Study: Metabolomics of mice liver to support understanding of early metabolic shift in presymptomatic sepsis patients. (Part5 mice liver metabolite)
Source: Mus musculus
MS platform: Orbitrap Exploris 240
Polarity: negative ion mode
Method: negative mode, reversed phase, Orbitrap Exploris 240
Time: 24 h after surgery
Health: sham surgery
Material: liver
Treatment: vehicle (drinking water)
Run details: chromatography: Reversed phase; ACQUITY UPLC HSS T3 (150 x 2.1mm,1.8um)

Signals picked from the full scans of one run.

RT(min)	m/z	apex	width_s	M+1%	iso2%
3.39	119.908	1.0e5	3	-	-
3.39	85.947	8.7e4	7	-	-
3.39	173.987	5.1e4	5	-	-
3.39	99.926	4.0e4	3	-	-
3.39	150.876	3.9e4	107	-	-
3.39	101.934	3.9e4	5	-	-
3.39	115.921	3.8e4	7	-	-
3.39	134.895	3.8e4	3	-	-
3.39	130.937	3.8e4	6	-	-
3.41	102.934	7.7e4	6	-	-
3.41	159.860	3.6e4	41	-	-
3.47	498.785	5.8e4	95	-	-
3.48	216.870	3.2e4	25	-	-
3.54	161.926	3.5e4	84	-	-
3.56	173.093	6.9e4	5	-	-
3.56	308.865	4.4e4	24	-	-
3.57	646.686	3.3e4	56	-	-
3.63	188.056	5.9e4	5	-	-
3.64	453.786	7.1e4	100	-	-
3.67	500.785	4.6e4	57	-	-
3.68	153.913	1.7e5	120	-	-
3.69	133.907	1.2e5	92	-	-
3.69	119.908	9.5e4	4	-	-
3.69	125.899	6.3e4	93	-	-
3.69	134.047	4.0e4	6	-	-
3.69	295.882	4.0e4	69	-	-
3.69	195.907	3.7e4	61	-	-
3.69	130.937	3.5e4	5	-	-
3.69	115.921	3.4e4	5	-	-
3.69	93.909	3.4e4	54	-	-
3.69	101.934	3.3e4	4	-	-
3.71	192.929	4.3e4	139	-	-
3.72	554.124	7.0e4	7	20	-
3.78	244.130	9.8e4	5	15	-
3.78	91.912	9.3e4	127	-	-
3.78	165.005	6.5e4	3	-	-
3.79	167.021	1.5e5	6	-	-
3.79	102.934	8.9e4	49	-	-
3.79	496.790	5.6e4	94	-	-
3.79	611.718	4.1e4	68	32	-
3.81	511.793	1.6e5	112	-	-
3.81	338.859	7.9e4	122	-	-
3.81	117.929	3.4e4	119	-	-
3.83	189.858	3.3e4	6	-	-
3.84	276.018	1.2e5	4	-	-
3.84	342.997	1.0e5	4	-	-
3.84	264.981	8.4e4	4	-	-
3.84	596.882	7.0e4	4	23	-
3.84	231.020	4.7e4	4	-	-
3.84	389.003	4.6e4	4	-	-
3.84	433.948	4.5e4	4	-	-
3.84	254.952	4.3e4	4	-	-
3.84	360.099	4.2e4	3	-	-
3.84	248.887	3.9e4	6	-	-
3.84	332.968	3.7e4	4	-	-
3.84	265.989	3.4e4	3	-	-
3.84	392.945	3.3e4	5	-	-
3.89	275.919	1.0e5	69	-	-
3.89	252.916	8.5e4	68	-	-
3.89	151.897	3.5e4	65	-	-
3.91	173.926	1.5e5	3	-	-
3.91	265.890	1.1e5	68	-	-
3.91	119.908	7.7e4	3	-	-
3.91	171.879	5.5e4	5	-	-
3.91	136.902	4.7e4	83	-	-
3.91	101.934	4.3e4	5	-	-
3.91	115.921	3.9e4	5	-	-
3.91	99.926	3.6e4	5	-	-
3.93	328.828	3.3e4	18	-	-
3.96	484.789	4.0e4	96	-	-
3.97	657.716	3.7e4	7	-	-
4.02	606.944	1.3e5	5	30	12
4.02	213.918	6.4e4	5	-	-
4.03	286.081	2.1e5	5	-	-
4.03	353.060	2.1e5	4	13	-
4.03	331.078	1.7e5	4	13	-
4.03	241.083	1.6e5	4	-	-
4.03	494.218	1.5e5	4	-	-
4.03	444.011	1.4e5	4	23	-
4.03	399.065	1.4e5	5	14	-
4.03	379.218	1.2e5	4	-	-
4.03	265.015	1.1e5	4	-	-
4.03	274.859	7.6e4	119	21	-
4.03	343.031	7.3e4	4	26	-
4.03	298.050	6.9e4	4	-	-
4.03	267.012	6.9e4	4	-	-
4.03	283.077	6.4e4	4	-	-
4.03	294.088	6.4e4	5	-	-
4.03	231.054	5.8e4	4	-	-
4.03	403.008	5.8e4	6	-	-
4.03	448.212	5.5e4	4	-	-
4.03	336.235	5.5e4	4	-	-
4.03	370.196	5.4e4	3	-	-
4.03	302.063	4.9e4	4	-	-
4.03	300.992	4.4e4	5	-	-
4.03	302.989	4.1e4	4	-	-
4.03	278.049	3.7e4	4	-	-
4.04	160.842	2.1e5	7	-	-
4.04	284.066	1.6e5	4	-	-
4.04	128.878	9.6e4	9	-	-
4.04	276.052	9.4e4	4	-	-
4.04	277.041	8.7e4	4	-	-
4.04	425.224	8.0e4	4	-	-
4.04	189.858	5.1e4	8	-	-
4.04	432.011	4.9e4	5	-	-
4.04	187.109	4.8e4	6	-	-
4.04	493.211	4.6e4	4	-	-
4.04	339.838	4.4e4	9	-	-
4.04	185.845	3.3e4	10	-	-
4.04	548.939	3.3e4	6	-	-
4.05	274.037	4.4e4	4	-	-
4.07	187.861	6.3e4	8	-	-
4.07	183.848	5.3e4	9	-	-
4.07	193.877	4.0e4	7	-	-
4.10	242.887	6.9e4	8	-	-
4.10	122.894	5.7e4	84	-	-
4.12	465.787	1.3e5	123	-	-
4.12	220.909	7.0e4	121	-	-
4.12	210.879	5.2e4	6	-	-
4.12	309.856	4.9e4	7	-	-
4.12	512.794	3.9e4	74	35	-
4.12	654.720	3.9e4	7	32	-
4.12	455.758	3.8e4	14	-	-
4.12	500.784	3.3e4	7	-	-
4.13	179.936	1.6e5	122	-	-
4.13	233.931	1.6e5	132	-	-
4.13	656.715	1.4e5	7	-	-
4.13	223.902	1.4e5	120	-	-
4.13	248.904	1.1e5	91	-	-
4.13	303.913	1.0e5	7	-	-
4.13	205.936	5.5e4	122	-	-
4.13	463.793	4.5e4	6	22	-
4.13	117.936	4.1e4	125	-	-
4.13	224.921	3.7e4	5	-	-
4.14	123.902	1.9e5	134	-	-
4.14	145.941	5.4e4	4	-	-
4.18	143.935	1.6e5	54	-	-
4.18	103.920	6.9e4	17	-	-
4.18	87.925	5.2e4	32	-	-
4.18	159.894	4.7e4	41	-	-
4.18	106.944	3.9e4	16	-	-
4.18	114.918	3.5e4	10	-	-
4.18	741.804	3.3e4	6	-	-
4.18	437.943	3.3e4	6	-	-
4.19	389.003	1.9e5	6	14	-
4.19	101.941	1.6e5	130	-	-
4.19	596.882	1.5e5	6	26	10
4.19	266.978	1.2e5	5	-	-
4.19	254.952	1.1e5	5	-	-
4.19	158.908	1.1e5	9	-	-
4.19	213.918	9.7e4	6	-	-
4.19	287.987	8.4e4	6	-	-
4.19	681.971	6.5e4	3	34	-
4.19	523.032	5.1e4	3	-	-
4.19	377.089	5.1e4	3	-	-
4.19	222.988	5.0e4	3	-	-
4.19	387.943	4.8e4	5	-	-
4.19	290.929	4.2e4	5	-	-
4.19	373.076	4.1e4	3	-	-
4.19	166.051	3.9e4	10	-	-
4.19	550.876	3.8e4	6	-	-
4.19	157.931	3.5e4	11	-	-
4.19	320.864	3.4e4	29	-	-
4.19	370.161	3.3e4	3	-	-
4.20	433.948	2.1e5	5	24	-
4.20	428.086	2.0e5	4	19	-
4.20	265.989	1.9e5	4	-	-
4.20	491.194	1.5e5	3	-	-
4.20	220.991	1.4e5	4	-	-
4.20	284.026	1.3e5	4	-	-
4.20	350.070	1.1e5	3	-	-
4.20	273.015	1.1e5	4	-	-
4.20	332.968	9.4e4	6	-	-
4.20	358.104	9.1e4	3	-	-
4.20	445.188	6.9e4	3	-	-
4.20	256.948	6.6e4	5	-	-
4.20	267.986	6.1e4	4	-	-
4.20	299.007	6.0e4	5	-	-
4.20	146.931	5.9e4	87	-	-
4.20	352.067	5.6e4	3	-	-
4.20	292.926	5.1e4	4	-	-
4.20	464.063	4.9e4	3	-	-
4.20	255.961	4.6e4	3	-	-
4.20	559.181	4.5e4	3	-	-
4.20	404.109	4.5e4	3	-	-
4.20	89.941	4.4e4	6	-	-
4.20	306.081	4.3e4	3	-	-
4.20	538.876	4.1e4	6	-	-
4.20	317.021	4.1e4	5	-	-
4.20	377.151	3.7e4	3	-	-
4.20	608.121	3.5e4	3	-	-
4.20	507.037	3.5e4	3	-	-
4.20	246.056	3.4e4	5	-	-
4.20	288.995	3.2e4	3	-	-
4.21	128.878	1.0e5	8	-	-
4.21	392.945	7.6e4	6	-	-
4.21	292.000	6.9e4	6	-	-
4.21	421.948	6.1e4	6	-	-
4.21	333.976	4.0e4	5	-	-
4.21	161.894	3.3e4	37	-	-
4.21	542.079	3.3e4	3	-	-
4.22	126.881	1.9e5	6	-	-
4.22	162.893	8.4e4	43	-	-
4.22	349.868	8.0e4	8	-	-
4.22	138.907	6.0e4	8	-	-
4.22	160.893	5.7e4	27	-	-
4.22	203.889	5.1e4	17	-	-
4.22	344.866	4.6e4	23	-	-
4.22	98.907	4.3e4	21	-	-
4.22	207.919	3.5e4	9	-	-
4.22	158.893	3.4e4	27	-	-
4.23	136.910	1.7e5	8	-	-
4.23	170.871	1.5e5	9	-	-
4.23	172.868	9.6e4	8	-	-
4.23	187.861	7.3e4	8	-	-
4.23	248.887	6.2e4	8	-	-
4.23	153.900	5.7e4	8	-	-
4.23	156.895	5.0e4	28	-	-
4.23	210.885	4.4e4	4	-	-
4.23	92.920	4.0e4	8	-	-
4.23	212.882	3.3e4	4	-	-
4.25	307.856	1.6e5	141	-	-
4.25	326.830	7.3e4	6	-	-
4.25	197.890	5.4e4	8	-	-
4.25	258.916	4.9e4	6	-	-
4.25	193.877	4.7e4	8	-	-
4.25	149.887	4.6e4	6	-	-
4.25	263.866	3.6e4	100	-	-
4.27	217.119	1.4e5	3	-	-
4.27	255.936	3.2e4	6	-	-
4.28	239.903	1.7e5	35	-	-
4.28	274.973	1.3e5	4	-	-
4.28	380.886	8.1e4	4	-	-
4.29	234.956	9.5e4	4	-	-
4.29	257.914	9.5e4	22	-	-
4.29	130.051	8.8e4	4	-	-
4.29	264.945	8.2e4	4	-	-
4.29	279.954	7.9e4	4	-	-
4.29	325.959	5.8e4	3	-	-
4.29	397.889	4.4e4	3	-	-
4.29	275.880	4.4e4	13	-	-
4.29	426.892	4.3e4	4	-	-
4.29	302.943	4.2e4	3	-	-
4.29	285.909	4.0e4	17	-	-
4.29	88.040	3.4e4	4	-	-
4.29	310.950	3.4e4	4	-	-
4.30	303.913	9.6e4	11	-	-
4.32	286.189	9.0e4	3	-	-
4.32	117.019	5.5e4	4	-	-
4.33	229.874	2.2e5	17	-	-
4.33	234.928	7.9e4	6	-	-
4.34	328.828	4.4e4	11	-	-
4.35	128.878	1.0e5	11	-	-
4.35	183.848	8.1e4	11	-	-
4.35	297.827	4.0e4	6	-	-
4.35	253.965	3.2e4	14	-	-
4.36	164.836	9.2e4	11	-	-
4.36	187.861	8.6e4	11	-	-
4.36	257.819	6.7e4	10	-	-
4.36	165.844	4.8e4	6	-	-
4.36	265.851	4.7e4	12	-	-
4.37	221.842	1.3e5	11	-	-
4.37	163.847	1.2e5	6	-	-
4.37	209.834	1.2e5	6	-	-
4.39	218.067	1.0e5	3	-	-
4.39	102.934	7.1e4	72	-	-
4.39	283.856	6.2e4	7	-	-
4.39	137.036	3.9e4	3	-	-
4.41	325.997	1.8e5	4	-	-
4.41	362.041	3.5e4	3	-	-
4.42	315.968	7.7e4	3	-	-
4.42	425.922	6.3e4	3	-	-
4.42	360.965	6.2e4	4	-	-
4.42	350.937	6.1e4	4	-	-
4.42	314.960	6.1e4	3	-	-
4.42	370.994	4.9e4	3	-	-
4.42	352.933	4.6e4	4	-	-
4.42	392.976	4.2e4	3	-	-
4.42	340.908	3.3e4	4	-	-
4.43	342.905	3.2e4	4	-	-
4.45	286.189	2.1e5	3	-	-
4.45	197.808	7.6e4	4	-	-
4.45	255.822	7.0e4	4	-	-
4.45	168.836	3.9e4	13	-	-
4.45	143.884	3.7e4	4	-	-
4.45	285.853	3.4e4	5	-	-
4.46	163.847	1.3e5	4	-	-
4.46	219.863	1.2e5	4	-	-
4.46	238.875	1.1e5	4	-	-
4.46	209.834	1.1e5	4	-	-
4.46	129.867	1.0e5	4	-	-
4.46	213.873	7.7e4	4	-	-
4.46	205.065	6.5e4	3	-	-
4.46	123.878	5.9e4	4	-	-
4.46	195.811	5.9e4	4	-	-
4.46	228.846	5.2e4	4	-	-
4.46	283.856	4.8e4	4	-	-
4.46	246.965	3.8e4	17	-	-
4.46	165.844	3.5e4	4	-	-
4.47	219.845	2.0e5	4	-	-
4.47	180.900	1.9e5	12	-	-
4.47	170.871	1.7e5	11	-	-
4.47	126.881	1.6e5	11	-	-
4.47	136.910	1.6e5	12	-	-
4.47	157.872	1.5e5	11	-	-
4.47	161.850	1.3e5	4	-	-
4.47	219.081	1.2e5	3	-	-
4.47	172.868	1.1e5	12	-	-
4.47	136.863	1.1e5	11	-	-
4.47	326.830	1.1e5	11	15	-
4.47	180.973	1.0e5	23	-	-
4.47	231.871	8.3e4	19	-	-
4.47	494.790	7.5e4	13	-	-
4.47	182.897	7.0e4	12	-	-
4.47	197.890	6.7e4	11	-	-
4.47	170.833	6.6e4	11	-	-
4.47	189.858	6.5e4	11	-	-
4.47	248.887	6.5e4	15	-	-
4.47	238.858	6.4e4	13	-	-
4.47	153.900	6.1e4	11	-	-
4.47	138.907	5.7e4	11	-	-
4.47	656.715	5.6e4	6	-	-
4.47	210.885	4.3e4	11	-	-
4.47	159.869	3.8e4	11	-	-
4.47	242.887	3.8e4	4	-	-
4.47	212.882	3.7e4	10	-	-
4.47	172.830	3.7e4	10	-	-
4.47	230.843	3.5e4	4	-	-
4.47	92.920	3.5e4	15	-	-
4.47	316.801	3.4e4	5	-	-
4.47	203.906	3.3e4	13	-	-
4.48	167.928	4.4e4	6	-	-
4.49	258.182	3.4e4	3	-	-
4.51	232.931	2.0e5	3	13	-
4.51	188.941	1.7e5	3	11	-
4.51	111.009	1.5e5	2	-	-
4.51	649.093	1.3e5	3	37	-
4.51	687.047	9.8e4	3	28	32
4.51	229.937	9.5e4	3	-	-
4.51	157.931	9.0e4	3	-	-
4.51	185.947	7.6e4	3	-	-
4.51	143.952	7.2e4	3	-	-
4.51	663.068	6.9e4	3	-	-
4.51	706.067	4.5e4	3	-	-
4.51	189.940	4.5e4	3	-	-
4.51	186.934	3.8e4	3	-	-
4.51	649.596	3.5e4	2	-	-
4.51	701.040	3.4e4	3	-	-
4.52	764.989	1.3e5	3	30	42
4.52	343.995	1.3e5	5	14	-
4.52	665.564	1.1e5	3	-	-
4.52	692.023	1.1e5	3	64	-
4.52	664.561	1.0e5	3	-	-
4.52	637.601	9.4e4	3	-	-
4.52	669.061	8.8e4	3	42	-
4.52	299.919	6.8e4	3	-	-
4.52	175.942	6.7e4	3	-	-
4.52	711.070	6.2e4	3	-	-
4.52	676.053	6.2e4	3	-	-
4.52	673.073	5.3e4	3	-	-
4.52	141.936	4.7e4	3	-	-
4.52	73.897	4.2e4	3	-	-
4.53	219.009	5.2e4	3	-	-
4.54	227.905	1.6e5	3	-	-
4.54	126.881	1.5e5	3	-	-
4.54	229.902	1.0e5	4	-	-
4.54	239.931	8.2e4	3	-	-
4.54	193.944	4.2e4	4	-	-
4.54	203.973	4.2e4	4	-	-
4.56	239.903	1.8e5	4	-	-
4.56	108.020	1.8e5	3	-	-
4.56	286.928	1.3e5	3	-	-
4.56	303.930	1.2e5	3	-	-
4.56	250.951	9.1e4	3	-	-
4.56	337.960	8.9e4	3	-	-
4.56	152.023	8.2e4	3	-	-
4.56	278.896	7.0e4	3	-	-
4.56	150.018	6.0e4	2	-	-
4.56	288.925	4.2e4	3	-	-
4.56	158.908	3.4e4	3	-	-
4.57	197.902	2.0e5	3	-	-
4.57	276.899	1.2e5	3	-	-
4.57	257.914	8.2e4	5	-	-
4.57	179.936	7.1e4	5	-	-
4.57	199.899	7.0e4	3	-	-
4.57	303.913	7.0e4	3	-	-
4.57	211.918	6.7e4	3	-	-
4.57	396.881	5.4e4	3	-	-
4.57	318.938	4.9e4	3	-	-
4.57	275.919	4.6e4	3	-	-
4.57	414.892	3.8e4	3	-	-
4.57	271.931	3.3e4	4	-	-
4.59	248.925	2.0e5	4	-	-
4.59	250.922	1.5e5	4	-	-
4.60	281.114	5.6e4	3	-	-
4.61	231.135	1.9e5	3	-	-
4.61	488.917	1.8e5	3	-	-
4.61	111.020	1.4e5	3	-	-
4.61	390.933	1.4e5	3	-	-
4.61	371.921	1.3e5	3	-	-
